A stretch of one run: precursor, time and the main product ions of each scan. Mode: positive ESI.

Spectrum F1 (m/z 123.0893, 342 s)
<peaks>
"77.037","9999"
</peaks>

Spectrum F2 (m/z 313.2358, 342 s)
<peaks>
"313.233","9999"
"311.215","1437"
"296.005","638"
"294.212","745"
"293.944","638"
"288.998","612"
"288.924","1437"
"267.233","771"
"257.963","612"
"217.914","878"
"209.103","1091"
"187.114","558"
"183.994","612"
"142.947","691"
"141.088","904"
"107.050","718"
"97.063","612"
"95.015","612"
</peaks>

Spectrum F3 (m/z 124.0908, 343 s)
<peaks>
"124.088","9999"
"117.960","333"
"107.060","375"
"96.043","333"
"80.052","389"
</peaks>

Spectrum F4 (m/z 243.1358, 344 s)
<peaks>
"228.128","4146"
"225.107","8049"
"223.175","5368"
"202.933","5368"
"180.100","8293"
"179.977","6099"
"178.981","5611"
"163.108","4636"
"131.176","9999"
"85.100","4146"
</peaks>

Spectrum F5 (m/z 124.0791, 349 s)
<peaks>
"107.060","9999"
</peaks>

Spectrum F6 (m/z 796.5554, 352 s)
<peaks>
"796.551","9999"
"795.028","882"
"778.013","772"
"766.506","735"
"729.963","1728"
"729.905","735"
"711.784","772"
"637.993","662"
"628.105","588"
"575.004","662"
"462.802","1139"
"430.289","699"
"381.267","772"
"227.057","882"
"185.156","956"
</peaks>

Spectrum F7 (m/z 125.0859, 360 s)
<peaks>
"102.969","9999"
"84.956","9194"
"84.046","9194"
</peaks>

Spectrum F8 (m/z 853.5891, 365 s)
<peaks>
"853.591","9999"
"849.638","815"
"825.000","369"
"794.982","400"
"794.399","338"
"782.213","384"
"771.504","415"
"611.418","354"
"610.561","492"
"606.865","323"
"585.411","492"
"552.096","369"
"514.286","384"
"512.179","338"
"478.980","323"
"445.001","723"
"413.006","308"
"376.931","323"
</peaks>

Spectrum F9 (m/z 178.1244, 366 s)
<peaks>
"178.123","9999"
"152.968","409"
"119.047","1290"
</peaks>

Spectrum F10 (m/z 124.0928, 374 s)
<peaks>
"106.030","9666"
"90.952","9999"
"83.062","8999"
</peaks>

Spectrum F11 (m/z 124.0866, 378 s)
<peaks>
"124.086","9999"
"115.962","330"
</peaks>

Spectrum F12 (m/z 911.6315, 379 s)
<peaks>
"911.634","9999"
"909.685","938"
"909.208","858"
"908.672","1072"
"907.643","643"
"862.888","751"
"695.067","1099"
"687.718","697"
"662.112","590"
"535.252","858"
"354.797","617"
"307.847","509"
"307.013","617"
"245.090","536"
"213.126","751"
"202.925","617"
"175.132","858"
"165.093","751"
</peaks>

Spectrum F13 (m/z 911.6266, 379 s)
<peaks>
"911.634","9999"
"907.675","1048"
"901.544","391"
"891.147","376"
"850.022","376"
"689.114","407"
"681.357","454"
"642.210","360"
"557.678","376"
"518.316","360"
"456.855","469"
"428.997","376"
"370.713","391"
"219.141","485"
"199.063","360"
"151.036","391"
"128.108","469"
"117.092","423"
</peaks>

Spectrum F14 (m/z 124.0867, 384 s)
<peaks>
"124.087","9999"
"124.049","258"
"124.028","184"
"123.089","1158"
"123.047","162"
</peaks>

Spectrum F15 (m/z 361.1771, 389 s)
<peaks>
"361.181","9999"
"353.879","761"
"342.251","1576"
"341.273","679"
"327.283","516"
"317.217","543"
"317.140","598"
"277.111","1033"
"269.261","707"
"255.234","761"
"254.888","598"
"251.239","516"
"187.080","897"
"134.067","951"
"95.086","1196"
"86.098","625"
"80.946","734"
</peaks>

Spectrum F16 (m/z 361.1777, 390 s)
<peaks>
"361.178","9999"
"359.257","1501"
"342.278","738"
"341.261","1018"
"270.903","840"
"266.257","611"
"255.228","432"
"252.899","585"
"250.112","560"
"236.929","483"
"230.071","890"
"218.822","483"
"177.082","712"
"158.061","916"
"151.115","992"
"119.085","738"
</peaks>

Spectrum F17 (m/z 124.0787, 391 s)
<peaks>
"106.030","9999"
</peaks>

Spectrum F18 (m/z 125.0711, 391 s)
<peaks>
"125.080","2082"
"124.086","9999"
"124.038","236"
"123.867","245"
</peaks>

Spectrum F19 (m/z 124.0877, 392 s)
<peaks>
"124.086","9999"
"113.965","388"
</peaks>

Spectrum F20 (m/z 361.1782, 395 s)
<peaks>
"361.180","9999"
"359.266","523"
"359.003","407"
"357.099","640"
"342.258","543"
"341.256","465"
"327.281","620"
"216.066","407"
"179.144","368"
"155.089","407"
"97.064","388"
</peaks>

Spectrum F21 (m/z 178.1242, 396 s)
<peaks>
"178.122","9999"
"136.886","567"
"119.048","1185"
"80.851","1134"
</peaks>

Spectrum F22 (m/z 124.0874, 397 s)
<peaks>
"124.086","9999"
"107.067","218"
</peaks>

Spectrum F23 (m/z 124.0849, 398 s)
<peaks>
"124.087","9999"
"90.938","207"
"83.061","547"
</peaks>

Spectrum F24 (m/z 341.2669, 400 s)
<peaks>
"341.264","9999"
"327.272","729"
"326.367","625"
"325.286","764"
"316.899","903"
"282.283","1562"
"198.970","798"
"163.143","798"
"142.996","798"
"123.077","1215"
"107.081","1042"
"104.091","903"
"85.077","1042"
</peaks>

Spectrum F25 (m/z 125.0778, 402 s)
<peaks>
"125.077","9999"
"113.954","1028"
"84.044","1261"
"80.042","1308"
</peaks>

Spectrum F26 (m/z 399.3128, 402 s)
<peaks>
"399.308","9999"
"381.242","755"
"367.006","574"
"354.176","1027"
"338.311","665"
"233.028","483"
"221.231","665"
"202.106","997"
"190.124","997"
"184.953","604"
"125.019","725"
"93.068","755"
</peaks>

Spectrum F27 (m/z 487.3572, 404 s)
<peaks>
"487.363","9999"
"485.190","433"
"473.256","254"
"446.919","343"
"386.980","373"
"383.708","283"
"347.822","239"
"242.842","298"
"199.143","388"
"140.949","403"
"131.972","313"
"89.059","463"
"80.948","671"
</peaks>

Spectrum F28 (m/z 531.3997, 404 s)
<peaks>
"528.450","5094"
"511.411","3019"
"485.182","3396"
"387.163","3209"
"279.210","9999"
"250.237","4530"
"231.133","5472"
"216.185","4340"
"162.904","3396"
"133.087","3586"
</peaks>

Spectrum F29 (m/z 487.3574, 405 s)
<peaks>
"487.363","9999"
"399.041","367"
"371.054","385"
"337.208","348"
"316.853","348"
"221.027","330"
"201.129","587"
"159.969","385"
"128.950","294"
</peaks>

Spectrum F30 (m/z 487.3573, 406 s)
<peaks>
"487.360","9999"
"485.322","374"
"467.385","608"
"383.907","444"
"361.895","584"
"344.853","771"
"323.278","701"
"309.249","561"
"288.811","514"
"243.853","608"
"162.008","514"
"89.059","491"
</peaks>

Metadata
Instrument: maXis
Study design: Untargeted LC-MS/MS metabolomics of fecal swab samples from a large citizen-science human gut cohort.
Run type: blank
Title: AmericanGut3K dataset
Tags: Fecal
